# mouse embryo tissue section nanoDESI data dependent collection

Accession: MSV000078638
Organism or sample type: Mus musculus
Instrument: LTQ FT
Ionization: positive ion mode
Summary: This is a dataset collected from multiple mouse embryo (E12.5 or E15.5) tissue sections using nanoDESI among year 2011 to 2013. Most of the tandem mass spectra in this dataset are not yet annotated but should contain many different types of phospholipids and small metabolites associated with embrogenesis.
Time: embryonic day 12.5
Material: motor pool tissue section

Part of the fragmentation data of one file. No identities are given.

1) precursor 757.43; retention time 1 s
441.4389 (1), 478.5759 (1), 500.4695 (1), 551.5991 (4), 552.6800 (2), 573.5927 (19), 574.6439 (9), 697.5239 (100), 698.5228 (30)

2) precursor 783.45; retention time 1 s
577.5990 (3), 578.7119 (1), 599.5818 (26), 600.5603 (10), 723.4950 (100), 724.4788 (33)

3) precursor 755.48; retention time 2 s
441.4875 (1), 500.4328 (2), 549.5415 (3), 551.4316 (6), 571.5082 (23), 572.4513 (11), 573.4933 (24), 695.4263 (100), 696.6115 (44), 697.5613 (85), 713.5739 (1)

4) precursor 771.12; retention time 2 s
586.6334 (2), 587.4430 (6), 588.4734 (1), 710.8076 (39), 711.5161 (100), 712.4398 (17), 726.4852 (2), 727.4293 (5), 728.4885 (2)

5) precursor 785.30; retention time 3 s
578.9094 (1), 579.9808 (2), 599.8104 (2), 600.6102 (8), 601.6074 (15), 602.6744 (4), 723.3962 (3), 724.4758 (34), 725.5050 (100), 726.5613 (26), 741.4048 (3)

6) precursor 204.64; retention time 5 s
111.9864 (6), 113.1136 (11), 129.0684 (53), 130.0333 (100), 145.0219 (6), 188.1488 (2)

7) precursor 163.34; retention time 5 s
59.9824 (91), 60.9459 (5), 84.9981 (6), 101.9757 (26), 102.9165 (100), 103.9940 (7), 119.9789 (2), 120.9875 (2)

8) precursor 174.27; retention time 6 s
59.9423 (7), 72.0485 (6), 84.8766 (5), 102.9946 (2), 105.1420 (3), 112.0123 (1), 115.1227 (13), 116.0965 (9), 128.0514 (1), 129.0179 (3), 130.0798 (6), 131.1377 (5), 147.1077 (3), 154.8723 (3), 156.0749 (100), 157.0384 (28), 158.1286 (13)

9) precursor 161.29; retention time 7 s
54.9666 (2), 59.9323 (100), 61.0477 (2), 71.9732 (2), 82.8704 (5), 85.0051 (5), 101.0231 (56), 102.0733 (26), 102.9740 (71)

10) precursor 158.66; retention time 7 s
70.0658 (2), 72.0600 (10), 84.1114 (3), 88.9739 (100), 90.9338 (5), 112.1021 (2), 113.9643 (21), 115.1293 (5), 141.1341 (8)

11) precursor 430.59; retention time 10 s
136.0896 (13), 149.1747 (25), 154.1159 (14), 246.1153 (32), 256.9846 (22), 283.2358 (34), 294.1004 (17), 299.2110 (29), 301.3083 (28), 303.0478 (40), 314.0584 (36), 315.3199 (26), 316.0377 (15), 318.2132 (19), 319.8796 (25), 331.3660 (34), 341.1198 (41), 343.2639 (18), 345.4257 (100), 346.2842 (63), 347.0668 (42), 353.8945 (14), 356.2986 (25), 357.3123 (20), 362.3790 (26), 363.1185 (32), 369.1526 (23), 371.2941 (14), 384.0282 (51), 387.3451 (30), 388.0400 (28), 397.1776 (22), 397.9726 (38), 402.3638 (25), 412.6741 (31), 414.3124 (34)

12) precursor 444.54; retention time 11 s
399.2588 (100), 400.2162 (57), 401.2903 (11), 413.2890 (13), 414.2856 (8), 415.3101 (7), 416.3426 (3), 427.2759 (2)

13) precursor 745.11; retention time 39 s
523.5444 (1), 561.3286 (3), 683.6750 (2), 684.7118 (21), 685.4397 (100), 686.4185 (32), 700.3809 (1)

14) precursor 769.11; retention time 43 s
485.2015 (1), 513.3979 (1), 563.5061 (5), 585.5602 (6), 586.5284 (2), 605.6104 (2), 626.4127 (1), 627.5388 (8), 707.8910 (1), 708.8455 (12), 709.6099 (100), 710.6168 (32), 724.6185 (7), 725.5245 (14), 726.5980 (5)

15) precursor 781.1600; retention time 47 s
575.4586 (3), 576.5834 (1), 597.5250 (33), 598.6481 (12), 639.4966 (1), 721.4127 (100), 722.4658 (32), 735.9155 (1), 736.5353 (3), 737.5118 (4)

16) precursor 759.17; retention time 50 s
552.6475 (3), 573.6134 (2), 574.5808 (14), 575.5726 (3), 698.4814 (100), 699.5181 (33), 700.5572 (5)

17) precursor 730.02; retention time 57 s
523.5563 (3), 524.6965 (2), 545.4583 (18), 546.4933 (11), 547.3978 (3), 669.3959 (100), 670.4065 (49), 671.4010 (12)

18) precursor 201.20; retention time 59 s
71.9850 (2), 127.1214 (2), 129.1396 (22), 130.0954 (2), 140.8758 (100), 141.9009 (17), 156.0812 (2), 169.1536 (1), 182.0416 (2), 185.1660 (1)

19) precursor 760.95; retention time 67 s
469.4591 (2), 477.4550 (4), 478.5540 (2), 479.5321 (1), 491.4175 (2), 508.9768 (1), 509.6856 (1), 517.5864 (2), 531.5606 (3), 536.9932 (2), 545.3694 (1), 552.4270 (1), 554.6113 (3), 574.2253 (2), 575.4131 (2), 576.5392 (10), 618.3615 (2), 636.7263 (1), 698.3754 (3), 699.7952 (34), 700.5372 (100), 701.6055 (2), 716.4736 (3), 717.4590 (3), 727.8700 (1), 742.7018 (1)

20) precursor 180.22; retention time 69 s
79.0667 (1), 82.0180 (2), 84.0708 (7), 95.0219 (1), 98.0141 (4), 98.8656 (2), 100.9292 (100), 102.0375 (88), 103.0091 (2), 104.0199 (2), 109.0897 (6), 113.9947 (3), 119.9867 (1), 121.0052 (4), 122.0585 (2), 123.0590 (12), 133.1082 (3), 135.9283 (53), 149.0748 (2), 163.1235 (4), 165.0907 (2), 166.1427 (2)

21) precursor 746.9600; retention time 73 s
383.6776 (3), 386.8856 (5), 441.4699 (2), 463.3343 (10), 464.3199 (4), 465.4793 (4), 479.5558 (1), 481.3887 (3), 489.4183 (2), 491.4973 (3), 495.5029 (3), 503.6012 (2), 508.0360 (5), 518.8385 (1), 524.6471 (2), 545.4215 (2), 561.3175 (1), 562.5496 (2), 563.4718 (2), 596.2710 (4), 597.0881 (2), 605.4984 (8), 621.6115 (11), 622.6389 (34), 623.5769 (10), 649.6893 (7), 658.3320 (2), 684.8867 (4), 686.3163 (100), 687.4095 (82), 688.5740 (20), 690.6381 (1), 702.6360 (4), 703.4980 (45), 704.6250 (21), 728.3887 (3)

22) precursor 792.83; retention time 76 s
373.3683 (8), 402.4302 (2), 442.4803 (3), 464.4651 (5), 465.3824 (8), 506.4062 (6), 507.4122 (3), 508.4637 (5), 509.3213 (15), 510.2563 (3), 512.0475 (2), 535.4897 (3), 538.0117 (3), 568.2968 (2), 612.6420 (2), 629.1171 (7), 648.7385 (2), 650.4445 (39), 651.6577 (22), 661.6115 (3), 667.2310 (4), 668.6167 (4), 669.4446 (4), 684.6500 (2), 689.0860 (2), 708.0591 (4), 732.6924 (22), 733.6702 (19), 734.7189 (3), 736.3423 (4), 747.4958 (18), 748.4542 (100), 749.6013 (60), 750.5106 (6), 759.6780 (2), 768.9913 (3)

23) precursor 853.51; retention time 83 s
339.3499 (6), 481.3723 (6), 482.2335 (4), 503.5226 (5), 522.3468 (10), 523.6650 (5), 524.3882 (38), 525.3686 (11), 542.4261 (4), 549.6255 (5), 568.2867 (98), 569.4284 (16), 570.5123 (23), 571.6191 (13), 572.4201 (10), 596.3098 (5), 597.6859 (16), 598.7322 (5), 669.5500 (19), 670.6122 (6), 671.6964 (9), 728.5629 (5), 765.4987 (21), 766.4978 (6), 767.5066 (6), 780.0133 (4), 784.4415 (40), 785.6178 (14), 792.3477 (7), 793.4685 (100), 794.4928 (51), 795.5482 (16), 808.9641 (7), 809.5769 (39), 810.6102 (7), 811.4952 (16)

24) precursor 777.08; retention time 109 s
401.4304 (3), 415.6792 (2), 454.8125 (2), 482.2546 (4), 491.4818 (3), 494.2235 (12), 495.2127 (2), 496.4316 (7), 505.6009 (3), 522.4432 (15), 532.5784 (3), 550.7550 (2), 575.6589 (2), 593.4697 (19), 594.4695 (3), 634.9557 (4), 635.8104 (3), 651.4956 (8), 652.6682 (17), 653.7872 (8), 677.6210 (3), 678.8134 (2), 702.8075 (2), 715.3976 (14), 716.4493 (100), 717.4425 (64), 718.4800 (15), 729.5322 (2), 732.3997 (47), 733.5442 (47), 734.6570 (8), 735.6646 (8), 742.2428 (3), 743.7659 (4), 745.7260 (8), 757.9001 (3)

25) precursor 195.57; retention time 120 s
68.9363 (3), 72.0432 (23), 94.8949 (2), 116.9861 (10), 118.1188 (2), 127.0648 (3), 135.0491 (1), 136.0102 (2), 137.0103 (4), 149.1008 (1), 152.0233 (24), 163.1001 (2), 177.1453 (3), 178.0797 (1), 179.1154 (100)
